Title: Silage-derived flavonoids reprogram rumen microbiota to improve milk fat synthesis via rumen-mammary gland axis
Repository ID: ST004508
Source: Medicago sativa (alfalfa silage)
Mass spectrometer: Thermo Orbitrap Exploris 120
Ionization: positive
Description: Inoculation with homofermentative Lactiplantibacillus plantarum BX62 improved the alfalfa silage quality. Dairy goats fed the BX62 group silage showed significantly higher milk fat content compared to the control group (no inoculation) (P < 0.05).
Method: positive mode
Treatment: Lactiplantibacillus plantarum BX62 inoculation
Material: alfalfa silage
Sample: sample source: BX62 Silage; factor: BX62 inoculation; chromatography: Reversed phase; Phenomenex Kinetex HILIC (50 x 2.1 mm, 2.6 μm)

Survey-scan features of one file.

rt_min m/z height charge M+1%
2.94 366.158 2.0e6 - -
2.94 411.090 1.8e6 - -
2.94 273.112 1.4e6 - -
2.94 355.223 8.0e6 1 19
2.94 373.233 6.6e6 1 20
2.94 625.226 5.8e6 1 34
2.94 362.163 2.4e6 - -
2.94 577.204 2.3e6 1 40
2.94 380.174 2.3e6 - -
2.94 439.317 2.2e6 - -
2.94 352.165 1.9e6 - -
2.94 366.097 1.9e6 - -
2.94 537.212 1.6e6 - -
2.94 1005.214 1.4e6 1 52
2.94 271.096 1.3e6 - -
2.95 639.204 2.5e6 1 37
2.95 247.130 2.3e6 - -
2.95 367.197 1.5e6 - -
2.95 567.220 1.5e6 1 35
2.95 348.203 1.3e6 - -
2.95 269.173 1.3e6 - -
2.95 185.539 1.3e6 - -
2.96 459.245 3.5e6 1 21
2.96 273.087 6.6e6 - -
2.96 463.124 5.6e6 1 24
2.96 241.104 4.9e6 1 9
2.96 248.131 4.5e6 1 14
2.96 307.092 4.2e6 1 16
2.96 379.150 3.8e6 1 17
2.96 459.163 3.1e6 1 26
2.96 412.219 2.3e6 - -
2.96 415.148 2.3e6 1 26
2.96 276.063 1.9e6 - -
2.96 975.203 1.9e6 1 44
2.96 415.134 1.6e6 - -
2.96 221.078 1.3e6 - -
2.97 219.101 7.7e6 1 13
2.97 417.154 6.7e6 1 23
2.97 308.116 6.3e6 - -
2.97 192.102 4.6e6 1 14
2.97 330.098 4.3e6 1 14
2.97 393.166 3.7e6 1 19
2.97 199.096 3.1e6 - -
2.97 120.081 2.2e6 - -
2.97 679.261 2.1e6 1 51
2.97 303.122 1.9e6 - -
2.97 345.133 1.9e6 - -
2.97 272.143 1.8e6 - -
2.97 440.228 1.6e6 - -
2.97 603.170 1.4e6 - -
2.97 165.091 1.3e6 - -
2.97 159.044 1.3e6 - -
2.98 329.053 8.0e6 1 17
2.98 214.180 5.5e6 1 10
2.98 79.042 2.8e6 - -
2.98 445.183 2.4e6 - -
2.98 263.128 1.6e6 - -
2.98 364.179 1.4e6 - -
2.98 377.171 6.0e6 1 21
2.98 399.154 3.7e6 1 22
2.98 177.127 1.8e6 - -
2.98 301.176 1.6e6 - -
2.98 561.244 1.3e6 - -
2.98 219.209 1.3e6 - -
2.99 195.138 9.3e6 1 15
2.99 320.152 8.6e6 1 18
2.99 287.126 4.9e6 - -
2.99 245.128 2.2e6 1 25
2.99 251.102 1.9e6 - -
2.99 219.076 1.8e6 - -
2.99 174.055 1.7e6 - -
2.99 535.197 1.6e6 1 45
2.99 593.202 1.5e6 1 35
2.99 269.090 1.2e6 - -
3.00 231.159 7.9e6 1 14
3.00 433.113 6.1e6 1 22
3.00 85.076 5.2e6 - -
3.00 550.243 3.8e6 1 36
3.00 188.070 3.1e6 - -
3.00 247.108 3.0e6 1 17
3.00 477.188 1.4e6 - -
3.00 206.081 4.7e6 1 15
3.00 445.126 3.7e6 1 23
3.00 357.133 3.0e6 - -
3.00 348.217 2.4e6 1 21
3.00 364.142 1.8e6 - -
3.00 309.087 1.8e6 - -
3.00 188.201 1.6e6 - -
3.00 389.159 1.5e6 - -
3.00 314.196 1.3e6 - -
3.01 173.132 5.4e6 1 15
3.01 223.094 4.3e6 - -
3.01 625.140 3.5e6 1 33
3.01 201.112 3.4e6 - -
3.01 167.143 2.4e6 - -
3.01 227.091 2.1e6 - -
3.01 181.086 1.8e6 - -
3.01 435.165 1.8e6 - -
3.01 169.122 1.7e6 - -
3.01 287.055 1.7e6 - -
3.01 647.122 1.6e6 1 28
3.01 493.134 1.4e6 - -
3.01 835.316 1.4e6 - -
3.01 392.174 1.4e6 - -
3.02 348.147 6.5e6 1 15
3.02 344.208 4.0e6 1 18
3.02 200.201 4.0e6 1 13
3.02 522.291 2.4e6 - -
3.02 133.101 2.3e6 - -
3.02 177.054 2.1e6 - -
3.02 193.086 2.0e6 - -
3.02 111.117 1.4e6 - -
3.02 322.168 4.9e6 - -
3.02 396.224 4.5e6 1 20
3.02 659.355 3.7e6 1 41
3.02 216.196 2.9e6 - -
3.02 387.144 2.8e6 1 24
3.02 305.149 2.7e6 1 20
3.02 390.213 2.6e6 - -
3.02 269.136 1.9e6 - -
3.02 328.121 1.8e6 - -
3.02 354.264 1.7e6 - -
3.02 163.148 1.6e6 - -
3.02 143.106 1.6e6 - -
3.02 327.132 1.3e6 - -
3.03 393.204 5.1e6 2 48
3.03 249.112 4.2e6 1 15
3.03 431.169 1.8e6 - -
3.03 431.250 1.5e6 - -
3.03 149.096 1.5e6 - -
3.03 785.401 8.8e6 1 45
3.03 525.160 8.1e6 1 28
3.03 547.142 5.3e6 1 31
3.03 311.162 2.7e6 1 17
3.03 296.148 1.7e6 - -
3.03 268.117 1.6e6 - -
3.04 307.165 2.1e6 - -
3.04 316.212 1.8e6 - -
3.04 505.191 1.4e6 - -
3.05 346.187 7.5e6 1 15
3.05 187.133 3.3e6 - -
3.05 813.221 2.2e6 1 41
3.05 316.081 1.8e6 - -
3.05 808.265 1.4e6 1 32
3.05 542.213 1.3e6 - -
3.05 201.164 1.3e6 - -
3.05 457.168 1.3e6 - -
3.05 189.127 8.2e6 1 13
3.05 460.273 7.1e6 1 25
3.05 219.174 6.9e6 1 17
3.05 695.292 6.5e6 1 45
3.05 247.130 4.8e6 1 16
3.05 889.203 4.6e6 1 44
3.05 443.131 3.3e6 1 24
3.05 209.115 2.9e6 - -
3.05 363.191 2.6e6 - -
3.05 285.167 2.5e6 - -
3.05 350.290 2.3e6 - -
3.05 285.131 2.0e6 - -
3.05 515.212 1.7e6 - -
3.05 278.196 1.6e6 - -
3.05 264.159 1.4e6 - -
3.05 264.126 1.3e6 - -
3.06 237.185 6.4e6 1 16
3.06 283.151 5.0e6 1 14
3.06 613.228 3.6e6 1 45
3.06 375.155 2.9e6 1 20
3.06 373.222 2.8e6 - -
3.06 193.159 2.6e6 - -
3.06 527.247 2.5e6 1 25
3.06 394.209 1.9e6 - -
3.06 457.148 1.8e6 1 28
3.06 718.251 1.6e6 1 51
3.06 499.123 1.4e6 - -
3.06 775.294 1.4e6 1 43
3.06 382.209 1.4e6 - -
3.06 397.138 1.3e6 - -
3.07 227.164 6.5e6 1 14
3.07 277.118 3.1e6 1 13
3.07 343.129 2.9e6 1 18
3.07 347.124 2.2e6 - -
3.07 279.170 1.8e6 - -
3.07 350.182 1.6e6 - -
3.07 322.132 1.3e6 - -
3.07 505.265 1.3e6 - -
3.07 339.178 4.3e6 1 13
3.07 357.133 3.3e6 1 22
3.07 311.183 2.5e6 - -
3.07 281.174 2.1e6 - -
3.07 203.104 2.1e6 - -
3.07 263.164 2.1e6 - -
3.07 526.217 1.8e6 - -
3.07 466.222 1.8e6 - -
3.07 239.125 1.4e6 - -
3.07 243.159 1.3e6 - -
3.07 444.260 1.3e6 - -
3.07 525.231 1.2e6 - -
3.08 380.193 8.6e6 1 17
3.08 207.065 7.1e6 1 12
3.08 179.070 4.7e6 1 10
